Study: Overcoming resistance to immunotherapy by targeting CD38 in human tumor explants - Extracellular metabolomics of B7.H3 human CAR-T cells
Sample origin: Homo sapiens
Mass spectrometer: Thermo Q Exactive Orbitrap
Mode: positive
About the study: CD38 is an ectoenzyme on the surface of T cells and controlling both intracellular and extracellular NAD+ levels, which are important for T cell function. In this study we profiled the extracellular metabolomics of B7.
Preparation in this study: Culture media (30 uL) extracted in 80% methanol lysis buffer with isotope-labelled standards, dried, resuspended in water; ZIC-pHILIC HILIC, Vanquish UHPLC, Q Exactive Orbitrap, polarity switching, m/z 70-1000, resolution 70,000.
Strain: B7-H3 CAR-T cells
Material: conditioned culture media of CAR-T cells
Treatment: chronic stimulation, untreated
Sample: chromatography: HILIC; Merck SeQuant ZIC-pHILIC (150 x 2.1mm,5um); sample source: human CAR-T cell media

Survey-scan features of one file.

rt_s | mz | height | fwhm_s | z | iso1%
1071 | 889.747 | 4.1e5 | 23 | - | -
1071 | 360.897 | 3.5e5 | 10 | - | -
1072 | 274.895 | 1.8e6 | 30 | - | -
1072 | 862.811 | 1.1e6 | 24 | - | -
1072 | 128.944 | 1.0e6 | 13 | - | -
1072 | 674.838 | 8.8e5 | 24 | - | -
1072 | 709.784 | 6.6e5 | 13 | - | -
1072 | 442.901 | 6.6e5 | 28 | - | -
1072 | 812.305 | 6.1e5 | 23 | - | -
1072 | 656.833 | 5.3e5 | 30 | - | -
1072 | 801.313 | 4.9e5 | 9 | - | -
1072 | 168.939 | 4.9e5 | 10 | - | -
1072 | 381.904 | 3.8e5 | 28 | - | -
1072 | 528.856 | 3.4e5 | 8 | - | -
1072 | 316.906 | 3.1e5 | 18 | - | -
1073 | 717.833 | 9.5e5 | 23 | - | -
1073 | 128.965 | 6.4e5 | 33 | - | -
1073 | 802.817 | 4.1e5 | 20 | - | -
1073 | 73.196 | 3.0e5 | 16 | - | -
1074 | 234.930 | 1.4e6 | 10 | - | -
1074 | 274.923 | 1.1e6 | 31 | - | -
1074 | 128.969 | 9.8e5 | 29 | - | -
1074 | 550.871 | 5.4e5 | 17 | - | -
1074 | 315.906 | 4.6e5 | 20 | - | -
1074 | 466.888 | 4.4e5 | 25 | - | -
1074 | 929.760 | 4.4e5 | 5 | - | -
1075 | 413.266 | 3.1e5 | 11 | - | -
1076 | 180.964 | 3.4e5 | 21 | - | -
1077 | 128.970 | 8.6e5 | 9 | - | -
1079 | 128.993 | 1.8e6 | 30 | - | -
1079 | 128.937 | 8.7e5 | 9 | - | -
1079 | 788.789 | 2.9e5 | 5 | - | -
1080 | 78.956 | 2.4e6 | 6 | - | -
1082 | 780.713 | 4.4e5 | 8 | - | -
1083 | 670.804 | 1.5e6 | 9 | - | -
1083 | 648.822 | 1.4e6 | 9 | - | -
1083 | 608.777 | 1.2e6 | 10 | - | -
1083 | 652.767 | 7.8e5 | 10 | - | -
1083 | 838.767 | 6.8e5 | 9 | - | -
1083 | 798.749 | 6.7e5 | 9 | - | -
1083 | 736.749 | 6.6e5 | 7 | - | -
1083 | 776.766 | 5.6e5 | 7 | - | -
1083 | 820.732 | 5.3e5 | 9 | - | -
1083 | 922.751 | 5.1e5 | 8 | - | -
1083 | 900.768 | 4.4e5 | 10 | - | -
1083 | 836.704 | 3.2e5 | 7 | - | -
1084 | 440.839 | 3.0e6 | 10 | 1 | 6
1084 | 568.785 | 3.0e6 | 10 | - | -
1084 | 502.839 | 2.4e6 | 9 | 1 | 7
1084 | 480.857 | 2.1e6 | 10 | - | -
1084 | 524.821 | 1.8e6 | 10 | 1 | 12
1084 | 586.822 | 1.7e6 | 9 | - | -
1084 | 330.877 | 1.6e6 | 9 | - | -
1084 | 608.803 | 1.6e6 | 9 | - | -
1084 | 546.804 | 1.6e6 | 9 | - | -
1084 | 542.858 | 1.4e6 | 11 | - | -
1084 | 94.930 | 1.4e6 | 5 | - | -
1084 | 564.839 | 1.3e6 | 9 | - | -
1084 | 630.785 | 1.3e6 | 9 | - | -
1084 | 692.785 | 1.1e6 | 10 | - | -
1084 | 674.748 | 1.1e6 | 11 | - | -
1084 | 714.767 | 9.9e5 | 8 | - | -
1084 | 436.841 | 9.7e5 | 9 | - | -
1084 | 732.804 | 8.5e5 | 10 | - | -
1084 | 754.785 | 7.6e5 | 8 | - | -
1084 | 816.786 | 6.7e5 | 9 | - | -
1084 | 710.822 | 5.2e5 | 9 | - | -
1084 | 758.730 | 4.1e5 | 10 | - | -
1084 | 714.740 | 3.0e5 | 11 | - | -
1086 | 224.913 | 3.2e6 | 12 | - | -
1086 | 268.902 | 2.8e6 | 12 | - | -
1086 | 584.759 | 1.5e6 | 8 | - | -
1086 | 456.812 | 1.4e6 | 10 | - | -
1086 | 374.867 | 9.8e5 | 8 | - | -
1086 | 562.777 | 8.7e5 | 10 | - | -
1086 | 540.796 | 8.3e5 | 10 | - | -
1086 | 686.777 | 7.5e5 | 10 | - | -
1086 | 624.750 | 7.3e5 | 8 | - | -
1086 | 624.776 | 6.8e5 | 9 | - | -
1086 | 646.759 | 6.4e5 | 9 | - | -
1086 | 664.795 | 6.3e5 | 10 | - | -
1086 | 708.759 | 5.3e5 | 9 | - | -
1086 | 668.741 | 4.9e5 | 8 | - | -
1086 | 690.722 | 4.2e5 | 8 | - | -
1086 | 140.972 | 4.1e5 | 20 | - | -
1086 | 770.759 | 4.1e5 | 9 | - | -
1086 | 752.722 | 3.6e5 | 5 | - | -
1086 | 626.839 | 3.2e5 | 8 | - | -
1086 | 792.741 | 2.8e5 | 8 | - | -
1087 | 312.892 | 1.6e6 | 12 | - | -
1087 | 518.787 | 1.6e6 | 9 | - | -
1087 | 602.796 | 8.3e5 | 9 | - | -
1087 | 730.742 | 6.8e5 | 8 | - | -
1087 | 580.814 | 6.8e5 | 9 | - | -
1087 | 748.776 | 4.7e5 | 9 | - | -
1087 | 662.733 | 3.7e5 | 8 | - | -
1087 | 724.734 | 3.7e5 | 9 | - | -
1087 | 854.741 | 3.3e5 | 7 | - | -
1087 | 832.759 | 3.0e5 | 10 | - | -
1088 | 496.831 | 9.2e5 | 10 | - | -
1088 | 412.848 | 6.6e5 | 10 | - | -
1088 | 346.851 | 4.1e5 | 8 | - | -
1088 | 578.751 | 3.7e5 | 9 | - | -
1088 | 458.811 | 2.9e5 | 9 | - | -
1088 | 870.714 | 2.8e5 | 7 | - | -
1088 | 706.695 | 2.8e5 | 8 | - | -
1089 | 434.831 | 1.7e6 | 10 | - | -
1089 | 518.813 | 1.0e6 | 10 | - | -
1089 | 228.910 | 8.5e5 | 13 | - | -
1089 | 80.954 | 8.1e5 | 16 | - | -
1089 | 534.761 | 7.3e5 | 9 | - | -
1089 | 600.733 | 5.6e5 | 9 | - | -
1089 | 640.750 | 4.5e5 | 9 | - | -
1089 | 244.884 | 4.4e5 | 9 | - | -
1089 | 352.846 | 4.3e5 | 9 | - | -
1089 | 556.769 | 4.1e5 | 9 | - | -
1089 | 702.751 | 4.0e5 | 10 | - | -
1089 | 786.733 | 3.4e5 | 8 | - | -
1089 | 144.881 | 3.3e5 | 12 | - | -
1089 | 160.894 | 3.0e5 | 6 | - | -
1090 | 350.848 | 2.6e6 | 10 | - | -
1090 | 494.769 | 1.5e6 | 9 | - | -
1090 | 328.866 | 7.8e5 | 13 | - | -
1090 | 558.831 | 7.7e5 | 10 | - | -
1090 | 240.886 | 5.5e5 | 13 | - | -
1090 | 144.919 | 3.9e5 | 12 | - | -
1091 | 388.804 | 3.1e6 | 13 | 1 | 4
1091 | 428.797 | 2.2e6 | 9 | - | -
1091 | 366.822 | 1.2e6 | 13 | - | -
1091 | 324.830 | 1.1e6 | 14 | - | -
1091 | 450.804 | 9.2e5 | 7 | - | -
1091 | 444.771 | 8.4e5 | 15 | - | -
1091 | 472.786 | 8.3e5 | 8 | - | -
1091 | 284.876 | 8.2e5 | 12 | - | -
1091 | 510.743 | 8.2e5 | 15 | - | -
1091 | 144.922 | 7.7e5 | 10 | - | -
1091 | 574.805 | 7.2e5 | 7 | - | -
1091 | 512.805 | 5.9e5 | 6 | - | -
1091 | 596.787 | 5.2e5 | 8 | - | -
1091 | 534.787 | 5.1e5 | 7 | - | -
1091 | 618.769 | 4.5e5 | 8 | - | -
1091 | 430.795 | 4.5e5 | 9 | - | -
1091 | 344.840 | 3.9e5 | 16 | - | -
1091 | 496.767 | 3.8e5 | 10 | - | -
1091 | 680.769 | 3.7e5 | 10 | - | -
1091 | 428.821 | 3.7e5 | 13 | - | -
1091 | 406.776 | 3.5e5 | 15 | - | -
1091 | 488.761 | 3.5e5 | 17 | - | -
1091 | 616.706 | 3.3e5 | 16 | - | -
1091 | 550.735 | 3.3e5 | 7 | - | -
1091 | 718.724 | 2.9e5 | 7 | - | -
1094 | 83.060 | 2.4e6 | 5 | 1 | 4
1094 | 79.990 | 9.3e5 | 5 | - | -
1095 | 160.895 | 4.1e5 | 10 | - | -
1096 | 216.868 | 2.4e6 | 15 | - | -
1096 | 96.928 | 1.3e6 | 12 | - | -
1096 | 300.811 | 6.2e5 | 12 | - | -
1096 | 218.866 | 5.1e5 | 13 | - | -
1096 | 164.898 | 3.4e5 | 14 | - | -
1097 | 298.813 | 2.1e6 | 15 | - | -
1097 | 338.806 | 1.6e6 | 14 | - | -
1097 | 404.778 | 1.1e6 | 15 | - | -
1097 | 382.796 | 5.9e5 | 15 | - | -
1097 | 340.804 | 3.9e5 | 14 | - | -
1097 | 526.717 | 3.8e5 | 14 | - | -
1097 | 260.858 | 3.6e5 | 12 | - | -
1097 | 466.779 | 3.5e5 | 9 | - | -
1097 | 420.752 | 3.4e5 | 15 | - | -
1097 | 354.780 | 3.2e5 | 12 | - | -
1097 | 460.745 | 2.9e5 | 15 | - | -
1099 | 124.087 | 2.7e6 | 5 | - | -
1102 | 250.051 | 2.5e6 | 27 | - | -
1102 | 277.095 | 3.0e5 | 31 | - | -
1102 | 243.981 | 2.9e5 | 22 | - | -
1103 | 194.118 | 3.0e5 | 14 | - | -
1108 | 210.089 | 4.9e5 | 28 | 1 | 9
1114 | 83.060 | 1.5e6 | 101 | 1 | 4
1114 | 88.076 | 1.0e6 | 101 | 1 | 4
1114 | 74.097 | 5.4e5 | 112 | - | -
1116 | 360.170 | 9.3e5 | 24 | 2 | 32
1116 | 146.165 | 4.5e5 | 76 | - | -
1127 | 396.849 | 4.7e5 | 25 | - | -
1127 | 544.247 | 4.5e5 | 57 | 1 | 22
1127 | 380.875 | 4.4e5 | 23 | - | -
1127 | 446.847 | 2.8e5 | 22 | - | -
1130 | 234.918 | 1.5e6 | 30 | - | -
1130 | 274.910 | 1.4e6 | 26 | - | -
1130 | 340.882 | 7.0e5 | 24 | - | -
1130 | 130.050 | 4.2e5 | 25 | - | -
1130 | 147.077 | 4.0e5 | 35 | - | -
1132 | 144.982 | 3.3e5 | 60 | - | -
1133 | 130.159 | 2.4e6 | 112 | 1 | 10
1133 | 128.071 | 2.2e6 | 126 | - | -
1133 | 202.217 | 1.1e6 | 120 | 1 | 10
1133 | 202.180 | 4.6e5 | 107 | - | -
1133 | 194.115 | 3.7e5 | 25 | - | -
1133 | 200.201 | 3.6e5 | 107 | 1 | 10
1133 | 146.154 | 3.0e5 | 102 | - | -
1135 | 228.196 | 4.4e5 | 101 | - | -
1140 | 149.023 | 5.7e5 | 107 | - | -
1144 | 125.071 | 4.2e5 | 116 | - | -
1150 | 144.928 | 1.7e6 | 36 | - | -
1155 | 116.071 | 4.5e5 | 101 | - | -
1157 | 234.077 | 1.6e6 | 43 | 1 | 8
1157 | 685.282 | 1.6e6 | 22 | 1 | 31
1157 | 213.099 | 1.1e6 | 87 | - | -
1157 | 176.092 | 5.7e5 | 38 | 1 | 9
1157 | 194.085 | 5.1e5 | 78 | 1 | 11
1157 | 448.689 | 5.0e5 | 20 | 2 | 46
1157 | 510.199 | 4.1e5 | 30 | 1 | 18
1157 | 263.146 | 3.6e5 | 42 | - | -
1157 | 707.264 | 3.6e5 | 22 | - | -
1157 | 155.107 | 2.9e5 | 101 | - | -
1159 | 124.087 | 2.5e6 | 5 | - | -
1163 | 214.091 | 6.0e5 | 95 | - | -
1164 | 176.122 | 4.8e5 | 85 | - | -
1175 | 124.087 | 1.5e6 | 5 | - | -
1179 | 171.113 | 2.8e6 | 101 | 1 | 9
1179 | 172.133 | 2.3e6 | 100 | 1 | 10
1179 | 222.108 | 1.5e6 | 20 | - | -
1179 | 114.091 | 1.4e6 | 78 | 1 | 9
1179 | 144.066 | 6.8e5 | 122 | - | -
1179 | 126.055 | 6.2e5 | 131 | - | -
1179 | 152.047 | 6.1e5 | 101 | - | -
1179 | 132.066 | 4.9e5 | 114 | - | -
1179 | 158.154 | 4.9e5 | 107 | - | -
1179 | 168.138 | 4.4e5 | 100 | - | -
1179 | 128.107 | 3.5e5 | 103 | - | -
1179 | 194.118 | 3.4e5 | 26 | - | -
1179 | 109.101 | 3.4e5 | 100 | - | -
1179 | 187.144 | 2.8e5 | 31 | - | -
1180 | 104.071 | 1.0e6 | 31 | - | -
1180 | 112.087 | 7.0e5 | 31 | - | -
1181 | 133.105 | 3.1e5 | 31 | - | -
1188 | 239.139 | 1.5e6 | 87 | - | -
1188 | 190.108 | 4.4e5 | 87 | - | -
1189 | 197.017 | 5.1e5 | 31 | - | -
1191 | 296.926 | 4.4e5 | 53 | - | -
1191 | 198.001 | 4.0e5 | 48 | - | -
1193 | 241.155 | 3.0e5 | 87 | - | -
1197 | 143.040 | 1.6e6 | 78 | - | -
1197 | 297.960 | 2.9e5 | 31 | - | -
1198 | 156.077 | 1.3e6 | 78 | - | -
1198 | 119.040 | 4.9e5 | 41 | - | -
1198 | 351.938 | 4.3e5 | 31 | - | -
1198 | 194.118 | 3.3e5 | 5 | - | -
1199 | 374.904 | 7.1e5 | 46 | 1 | 16
1199 | 337.172 | 3.3e5 | 31 | 1 | 16
